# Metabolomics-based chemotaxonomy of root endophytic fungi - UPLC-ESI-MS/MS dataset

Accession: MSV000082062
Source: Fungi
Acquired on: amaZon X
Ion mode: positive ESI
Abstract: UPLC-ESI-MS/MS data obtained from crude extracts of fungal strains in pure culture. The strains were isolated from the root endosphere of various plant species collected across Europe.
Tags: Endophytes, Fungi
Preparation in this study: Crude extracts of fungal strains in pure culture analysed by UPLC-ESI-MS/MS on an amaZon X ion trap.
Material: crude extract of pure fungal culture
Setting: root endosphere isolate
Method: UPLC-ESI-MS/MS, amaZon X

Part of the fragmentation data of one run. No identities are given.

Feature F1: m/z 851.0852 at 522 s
398.232 22
435.191 156
436.226 64
437.134 999
561.187 18
599.180 18
599.947 16
619.072 21
645.209 17
669.291 17
706.398 133
707.346 21
786.264 37
786.943 32
791.022 20
802.359 23
802.932 43
803.243 21
804.099 30
805.049 18
813.135 20
816.862 20
819.072 29
823.190 49
830.194 18
830.514 45
830.968 70
831.180 33
831.737 20
832.110 60
832.465 26
833.049 48
833.426 26
840.200 18
848.324 27
849.485 30

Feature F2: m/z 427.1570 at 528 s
147.124 12
159.142 11
173.144 120
174.112 109
175.126 16
243.218 17
244.242 16
245.193 999
246.176 163
297.187 14

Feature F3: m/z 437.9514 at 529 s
145.137 14
161.081 999
172.898 12
205.157 20
208.959 17
243.221 11
258.991 11
279.201 137
281.196 12
295.103 12
303.013 199
304.010 37
305.098 13
320.193 15
337.266 10
346.366 14
372.334 11
373.178 14
377.133 21
389.883 17
391.118 15
392.147 10
393.060 11
393.282 15
395.178 13
395.803 11
408.198 24
413.422 13
416.071 28
419.183 29
419.335 11
420.354 23
421.113 12
427.084 13

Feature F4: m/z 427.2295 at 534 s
160.085 22
173.113 188
174.104 95
175.121 26
186.153 11
196.087 93
214.104 46
231.183 146
232.179 15
243.131 31
244.217 29
245.150 999
246.124 154
297.186 37
298.140 16
314.163 121
315.198 33
408.197 22

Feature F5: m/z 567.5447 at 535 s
214.087 266
215.046 85
232.066 198
233.021 21
265.083 18
290.133 23
303.189 14
318.256 999
319.216 192
336.199 53
354.061 14
354.260 18
369.179 21
396.191 14
421.270 64
422.271 25
436.744 17
437.024 11
437.197 18
438.190 28
439.231 24
456.071 26
457.353 14
484.147 11
504.808 19
531.769 13
532.323 15
533.189 18
534.232 13
548.247 43
548.742 18
549.338 148
549.810 11
550.246 562
551.239 155
552.287 50

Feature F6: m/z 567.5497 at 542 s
214.087 280
215.090 49
232.100 235
318.238 999
319.197 262
336.170 82
353.165 53
354.102 130
361.149 41
369.074 63
389.209 52
409.188 46
421.293 73
436.198 38
437.257 42
439.028 40
456.243 39
466.253 124
467.172 107
467.385 41
495.031 42
496.108 40
503.025 42
509.181 43
520.018 40
522.014 45
524.673 46
530.417 45
543.364 59
548.156 82
548.323 47
549.277 317
549.857 46
550.209 873
551.271 333
552.192 114

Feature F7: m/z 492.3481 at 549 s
232.000 15
250.025 13
258.107 17
276.054 41
294.033 21
393.460 11
428.083 14
438.280 53
439.279 15
455.313 12
456.262 282
457.238 116
458.316 29
473.307 39
474.248 999
474.715 11
475.280 352
476.179 47

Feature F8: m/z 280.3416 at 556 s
109.150 86
111.122 20
113.102 28
119.082 30
121.119 76
125.091 29
135.125 39
137.153 66
139.128 37
142.071 23
147.160 59
151.149 47
153.079 46
156.175 28
161.160 119
165.195 90
167.091 22
170.150 30
175.105 66
176.160 25
177.206 24
179.100 68
180.150 31
184.144 31
189.144 89
193.134 35
198.205 44
203.134 22
217.169 28
221.204 30
245.197 999
246.211 184
261.215 52
262.250 48
263.164 878
264.207 125

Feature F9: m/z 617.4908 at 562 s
214.113 139
215.095 61
221.060 46
232.114 266
233.070 43
261.220 347
262.235 68
283.138 142
317.217 185
318.217 80
320.271 31
334.116 39
335.060 61
335.281 104
336.234 93
358.268 67
359.369 39
368.189 45
377.195 59
386.253 267
387.278 80
394.112 42
451.172 72
453.284 108
454.351 42
469.190 33
471.315 222
472.325 50
489.304 36
573.411 32
581.266 35
582.217 40
599.318 323
600.248 999
601.253 386
602.302 71

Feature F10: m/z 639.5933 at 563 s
254.090 40
277.105 56
304.022 35
305.046 20
306.117 33
323.050 22
331.999 31
349.126 84
350.102 45
351.129 45
360.158 33
382.350 22
388.151 43
405.194 110
407.164 31
408.268 21
431.245 25
492.319 106
493.263 339
494.311 154
495.317 39
511.262 513
512.272 170
513.282 126
524.253 62
525.444 21
552.320 70
578.228 37
594.271 710
595.263 328
596.286 159
611.310 34
621.215 47
622.257 999
623.259 298
624.278 130

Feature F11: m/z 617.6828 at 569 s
201.048 43
214.062 179
214.998 44
218.147 35
232.121 455
233.130 37
261.194 367
299.217 65
300.134 40
301.094 34
317.211 140
318.236 52
320.353 70
333.094 39
335.206 70
360.199 43
370.300 58
386.185 140
387.225 40
388.256 201
401.207 83
451.195 36
453.383 35
455.200 89
471.262 99
472.231 46
473.280 91
489.030 39
529.109 127
582.310 64
583.275 87
599.267 256
600.231 564
600.400 98
601.158 999
602.259 542

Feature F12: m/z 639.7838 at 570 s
254.082 81
344.335 445
345.245 127
349.053 148
362.099 199
382.259 211
390.198 170
405.111 108
407.059 167
407.186 85
409.158 88
492.327 168
493.239 440
494.265 250
495.272 552
496.387 99
508.275 87
511.219 619
512.265 239
513.270 813
514.277 195
540.157 119
552.281 120
594.214 795
595.208 300
596.248 896
597.205 124
597.452 112
603.167 82
611.192 96
620.200 146
621.230 236
622.263 999
623.257 404
624.262 941
625.331 263

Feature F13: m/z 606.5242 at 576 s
196.130 12
218.097 51
266.009 13
280.194 34
308.099 340
309.134 60
310.119 31
320.178 15
324.065 19
326.154 71
336.179 199
337.154 19
337.341 16
338.211 14
354.177 39
360.366 13
393.131 222
394.155 31
411.174 16
421.210 217
422.217 86
439.224 27
449.257 40
479.250 25
493.197 702
494.212 133
495.223 18
507.248 27
508.174 14
521.201 999
521.671 17
522.237 246
523.147 42
562.240 46
572.428 13
590.372 16

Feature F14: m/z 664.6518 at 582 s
336.153 13
342.121 12
400.178 10
437.196 11
467.310 13
479.193 11
493.193 20
495.288 15
533.280 30
537.268 28
549.270 34
550.298 15
551.265 257
552.198 73
552.421 19
553.208 37
602.222 17
606.243 394
607.258 146
608.333 48
609.279 12
620.204 65
621.188 31
622.249 11
645.329 16
646.251 999
647.284 399
648.240 77

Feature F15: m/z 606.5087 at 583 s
208.113 18
218.145 31
236.246 14
280.068 118
281.040 14
298.072 38
308.114 220
309.117 47
326.116 53
393.152 57
394.200 21
421.169 90
422.188 30
493.200 999
494.175 255
495.155 59
521.240 23

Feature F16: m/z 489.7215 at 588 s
230.092 29
256.087 29
264.028 15
274.065 34
292.074 63
293.091 12
298.105 17
316.080 15
317.208 10
342.253 11
358.205 12
436.295 151
437.229 58
454.271 742
455.270 266
470.345 41
471.293 20
472.282 999
473.247 325

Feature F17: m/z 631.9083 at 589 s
214.111 144
215.276 73
232.092 316
243.195 62
247.062 144
261.273 157
262.238 73
275.169 259
283.095 95
316.234 88
331.051 54
331.247 71
332.129 76
335.077 157
349.258 77
356.153 72
362.004 53
374.272 95
386.176 57
387.217 56
400.252 191
401.305 95
402.274 202
453.422 65
454.243 67
467.269 63
471.069 58
478.198 164
485.251 176
595.313 84
597.253 101
598.319 58
613.262 346
614.292 999
615.260 447
616.283 478

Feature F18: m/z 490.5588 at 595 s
248.018 14
256.077 51
274.059 33
275.053 12
292.057 37
316.118 44
324.022 10
342.147 14
347.085 14
363.147 10
366.241 14
376.157 24
436.233 122
437.324 61
438.304 14
454.269 647
455.281 260
456.321 54
472.246 999
473.240 291
474.289 65

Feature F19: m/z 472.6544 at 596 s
236.069 13
274.075 36
314.203 10
316.145 146
317.159 24
342.147 30
358.211 20
454.264 999
455.249 349
456.268 73

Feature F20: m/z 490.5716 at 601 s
204.168 12
218.067 10
230.095 16
256.037 32
292.101 57
293.032 15
316.170 32
342.071 19
436.242 130
437.270 35
438.318 14
454.244 707
455.242 182
456.253 60
472.263 999
473.268 348
474.262 31

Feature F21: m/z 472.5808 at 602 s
247.929 11
274.098 19
275.147 16
316.137 133
317.065 28
342.175 41
358.092 14
358.269 13
441.362 11
454.249 999
455.261 402
456.268 76

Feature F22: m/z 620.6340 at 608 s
218.108 23
236.151 23
280.081 78
294.132 92
298.113 15
308.125 233
309.130 49
312.138 24
322.131 150
323.063 24
326.152 48
336.163 32
350.194 50
351.186 14
393.160 30
407.171 139
408.203 28
421.191 54
425.242 14
435.226 250
436.206 64
449.249 19
450.221 18
493.203 386
494.227 121
495.267 16
507.226 999
508.188 389
509.194 59
521.169 32
535.270 280
536.224 83
537.260 14
549.245 32
550.225 15
604.162 15

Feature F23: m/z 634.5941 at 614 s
190.073 13
218.118 51
308.131 212
309.114 27
310.182 17
322.167 54
323.120 19
326.150 38
336.168 444
337.161 133
338.177 30
340.240 18
350.172 13
354.118 23
355.147 16
421.226 384
422.209 72
423.235 18
435.233 72
436.271 18
440.222 13
449.219 169
450.225 74
463.166 15
507.179 31
521.243 999
522.176 311
523.252 59
535.251 189
536.242 67
549.247 608
550.192 159
551.225 14
562.203 37
590.246 17
632.257 15

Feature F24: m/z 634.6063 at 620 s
189.939 10
196.045 35
218.075 55
219.112 14
236.085 11
308.095 203
309.118 37
326.159 44
336.105 570
337.129 140
338.163 13
354.117 60
355.164 21
421.196 293
422.150 97
423.176 35
439.261 25
449.207 117
450.155 30
521.227 999
522.203 270
523.197 36
534.240 14
549.216 491
550.249 275
551.243 23

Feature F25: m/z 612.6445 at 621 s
169.013 21
186.074 242
187.098 23
196.125 999
197.106 134
198.068 26
214.112 556
215.139 50
286.170 66
298.209 13
314.127 12
398.787 29
399.176 259
400.237 60
402.991 15
416.138 18
416.824 22
417.169 86
418.229 26
427.200 88
428.246 21
444.825 46
445.169 88
445.477 17
446.210 12
471.330 20
499.211 357
500.205 75
501.219 42
527.201 45
583.992 20
584.295 180
585.331 59
586.303 13
595.250 14
596.039 12

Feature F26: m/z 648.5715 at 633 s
196.118 13
204.110 13
218.088 71
222.104 12
236.204 12
322.165 252
323.134 41
324.231 12
336.165 624
337.166 132
338.192 24
340.170 17
350.140 15
354.190 71
355.122 11
435.235 311
436.230 98
437.236 16
449.269 149
450.220 45
453.203 17
463.232 43
464.221 21
521.293 33
535.239 999
536.235 298
537.214 59
549.253 572
550.229 198
551.241 52
563.265 14
576.284 28
604.330 17
620.263 12
629.270 11
630.054 11

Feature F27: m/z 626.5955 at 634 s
182.160 185
183.140 29
186.158 118
196.139 999
197.144 110
200.126 196
201.148 24
210.157 66
214.126 732
215.127 80
232.013 13
300.135 26
314.194 50
332.202 11
384.996 13
385.230 30
399.133 50
399.960 13
413.223 262
414.238 59
426.929 19
427.215 135
428.313 33
431.164 58
444.752 27
445.144 92
445.885 11
512.802 16
513.235 497
514.230 173
515.256 14
527.286 30
598.269 385
599.242 128
608.176 45
609.168 12

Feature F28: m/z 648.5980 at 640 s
196.167 64
218.068 48
250.059 46
308.065 209
309.104 54
310.155 29
321.085 53
322.173 155
327.053 37
336.119 290
337.150 83
350.058 142
351.197 118
363.078 30
369.210 30
421.214 185
422.095 48
435.013 68
435.219 226
436.206 153
449.343 70
463.205 347
464.243 157
479.236 25
481.270 25
521.223 310
522.155 161
535.209 999
536.220 405
537.272 32
538.147 37
549.196 252
551.241 27
563.226 389
564.245 107
565.180 27

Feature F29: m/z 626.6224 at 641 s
182.201 200
186.025 258
187.079 40
196.178 952
197.187 293
200.110 96
210.119 999
210.959 80
212.022 202
214.057 391
214.174 129
215.175 73
228.103 354
229.114 43
286.022 90
385.171 53
395.178 40
399.070 77
400.116 80
412.805 111
413.262 498
414.126 124
417.209 43
427.185 67
430.710 47
432.178 114
441.260 337
458.694 69
499.123 255
500.188 208
513.231 689
514.355 202
580.148 60
597.962 140
598.172 350
599.252 151

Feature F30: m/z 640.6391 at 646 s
186.081 40
196.132 999
197.113 82
210.139 13
214.091 351
215.084 45
216.092 13
314.163 35
399.187 20
414.245 12
427.237 264
428.262 52
429.266 12
444.866 22
445.167 41
446.165 18
527.229 288
528.259 64
529.241 17
612.297 136
613.037 16
613.259 11
622.171 10
